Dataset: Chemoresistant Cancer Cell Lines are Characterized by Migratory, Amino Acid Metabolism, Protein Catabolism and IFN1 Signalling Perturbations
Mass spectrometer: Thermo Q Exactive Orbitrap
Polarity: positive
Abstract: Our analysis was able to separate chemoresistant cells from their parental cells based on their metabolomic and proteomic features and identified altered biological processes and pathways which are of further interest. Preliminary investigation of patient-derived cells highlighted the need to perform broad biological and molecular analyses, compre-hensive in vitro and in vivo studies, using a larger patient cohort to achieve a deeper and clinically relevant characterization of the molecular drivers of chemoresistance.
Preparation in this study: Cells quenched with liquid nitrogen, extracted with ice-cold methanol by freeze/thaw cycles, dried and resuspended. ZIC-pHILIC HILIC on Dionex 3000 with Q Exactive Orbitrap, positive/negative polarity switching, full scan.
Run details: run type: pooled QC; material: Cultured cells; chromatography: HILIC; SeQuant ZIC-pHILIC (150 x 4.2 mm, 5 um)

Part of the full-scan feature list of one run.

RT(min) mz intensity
12.51 306.0927 9.8e5
12.51 103.9588 8.1e5
12.53 173.0922 2.2e6
12.53 116.0918 2.0e6
12.53 167.1039 1.3e6
12.54 340.2813 1.0e6
12.54 201.5761 8.2e5
12.56 116.0401 3.9e6
12.56 455.3495 2.2e6
12.56 144.9935 2.1e6
12.56 248.1240 1.5e6
12.56 162.9846 1.2e6
12.57 115.0504 2.2e6
12.57 1069.4193 1.2e6
12.60 116.0817 4.0e6
12.60 144.9939 2.0e6
12.60 247.1285 1.1e6
12.62 129.0549 3.7e6
12.62 243.1326 1.5e6
12.62 146.1651 1.1e6
12.63 359.0689 3.3e6
12.63 505.1273 1.0e6
12.65 155.0426 2.9e6
12.65 116.1017 9.1e5
12.65 527.1083 8.1e5
12.66 950.7060 1.9e6
12.66 381.0500 1.3e6
12.66 402.1174 1.1e6
12.68 147.0651 4.0e6
12.68 574.0939 2.1e6
12.68 162.1704 1.2e6
12.68 164.0919 1.2e6
12.69 164.1167 5.0e6
12.69 169.0472 4.6e6
12.69 162.1391 2.5e6
12.69 244.0792 1.7e6
12.69 247.0577 1.5e6
12.69 147.1149 1.0e6
12.71 162.1355 4.5e6
12.71 162.0940 3.8e6
12.71 162.0869 3.1e6
12.71 162.0573 2.0e6
12.71 145.0010 1.6e6
12.73 163.1100 3.0e6
12.73 162.1309 2.8e6
12.73 224.0586 9.5e5
12.73 144.9627 9.3e5
12.74 205.1184 1.8e6
12.74 332.5617 1.1e6
12.76 236.0727 2.1e6
12.76 394.0848 1.4e6
12.76 213.0110 1.2e6
12.76 380.1342 1.0e6
12.77 182.1084 1.6e6
12.77 126.1028 1.1e6
12.79 664.1154 1.6e6
12.79 205.0975 1.0e6
12.79 235.9256 9.8e5
12.79 194.0845 9.0e5
12.79 128.0709 8.2e5
12.80 182.0948 3.1e6
12.80 91.0541 1.6e6
12.82 95.0605 1.1e6
12.82 349.7659 9.3e5
12.82 174.0852 8.2e5
12.83 262.1283 2.8e6
12.83 118.0653 2.6e6
12.83 121.0648 1.7e6
12.83 314.0845 1.2e6
12.83 208.1180 1.0e6
12.83 212.8971 9.1e5
12.85 229.1181 2.9e6
12.85 274.0918 2.4e6
12.85 223.1076 2.2e6
12.85 161.0920 1.9e6
12.85 162.1402 1.2e6
12.85 1069.5498 1.0e6
12.85 171.0892 9.2e5
12.86 363.1549 5.3e6
12.86 244.1289 2.5e6
12.86 162.0902 2.2e6
12.86 144.9977 1.8e6
12.86 951.0420 1.8e6
12.86 144.9620 1.7e6
12.86 437.1322 1.3e6
12.86 212.0785 1.3e6
12.88 182.0981 5.0e6
12.88 212.1161 1.5e6
12.88 632.1552 1.1e6
12.88 356.2797 9.1e5
12.88 212.0619 8.6e5
12.89 188.0353 3.6e6
12.89 182.1124 2.5e6
12.89 182.0593 2.4e6
12.89 429.1007 1.6e6
12.89 107.0492 1.4e6
12.89 88.0758 1.3e6
12.89 106.0864 1.2e6
12.89 170.0577 9.2e5
12.89 182.0458 8.9e5
12.89 250.0507 8.9e5
12.91 344.0904 2.0e6
12.91 222.0972 1.2e6
12.91 195.1227 9.5e5
12.92 248.0269 3.7e6
12.92 197.0896 3.3e6
12.92 176.1113 3.0e6
12.92 112.0870 2.7e6
12.92 285.0299 2.6e6
12.92 287.0278 1.3e6
12.92 153.0758 1.0e6
12.92 166.0863 9.1e5
12.92 278.1055 8.2e5
12.94 288.2532 1.3e6
12.94 149.0270 1.2e6
12.94 276.1957 1.2e6
12.94 504.7090 9.9e5
12.94 172.0673 8.7e5
12.94 328.1057 8.0e5
12.94 190.1077 8.0e5
12.95 385.1288 4.0e6
12.95 167.0567 2.0e6
12.95 124.0870 1.9e6
12.95 950.7092 1.9e6
12.95 168.0492 1.5e6
12.95 188.1757 8.0e5
12.97 147.9776 1.6e6
12.97 394.0097 1.0e6
12.98 144.9727 2.2e6
12.98 141.1135 1.6e6
12.98 129.1024 8.7e5
13.00 277.0894 1.2e6
13.00 332.0091 1.0e6
13.01 406.1317 4.9e6
13.01 220.0639 3.1e6
13.01 156.1021 1.7e6
13.01 196.8844 1.4e6
13.01 238.9144 1.1e6
13.01 146.9962 9.1e5
13.03 144.9941 2.8e6
13.03 322.1067 2.1e6
13.03 202.0824 1.9e6
13.03 290.2093 1.7e6
13.03 349.2646 1.2e6
13.03 210.8988 9.9e5
13.03 285.8170 9.4e5
13.04 328.8418 2.3e6
13.04 341.7640 1.6e6
13.06 283.8182 1.8e6
13.06 145.0037 1.7e6
13.06 144.9356 1.1e6
13.06 350.1206 1.1e6
13.06 129.0659 9.7e5
13.06 178.0862 9.5e5
13.07 192.8876 5.0e6
13.07 281.8202 1.6e6
13.07 279.1189 1.1e6
13.07 1069.4162 9.6e5
13.07 950.9278 9.5e5
13.09 134.0813 2.3e6
13.09 323.8505 1.6e6
13.09 146.9683 1.3e6
13.10 144.9703 2.8e6
13.10 144.9920 2.5e6
13.10 175.1192 1.3e6
13.12 247.0576 4.3e6
13.12 411.7800 3.5e6
13.12 144.9387 9.6e5
13.12 411.0394 9.2e5
13.12 401.1759 8.9e5
13.12 331.2540 8.1e5
13.12 309.1292 8.0e5
13.13 269.0396 1.7e6
13.13 233.0632 1.3e6
13.15 194.8858 4.4e6
13.15 236.9170 4.3e6
13.15 415.7765 3.8e6
13.15 145.0273 1.1e6
13.16 144.9666 2.1e6
13.16 123.9645 2.1e6
13.16 325.8486 1.9e6
13.16 384.1498 1.9e6
13.16 276.7279 1.5e6
13.16 146.9926 1.3e6
13.16 327.8466 1.1e6
13.16 147.0012 1.1e6
13.16 146.9611 9.0e5
13.18 273.0407 1.4e6
13.18 144.9591 1.2e6
13.18 950.7079 1.0e6
13.20 130.0863 1.1e6
13.21 132.9647 1.8e6
13.21 502.7110 1.3e6
13.23 950.8186 2.1e6
13.23 156.0768 1.4e6
13.23 344.1473 8.9e5
13.24 417.7747 1.4e6
13.27 203.1026 1.8e6
13.27 290.1281 1.0e6
13.27 143.0816 9.1e5
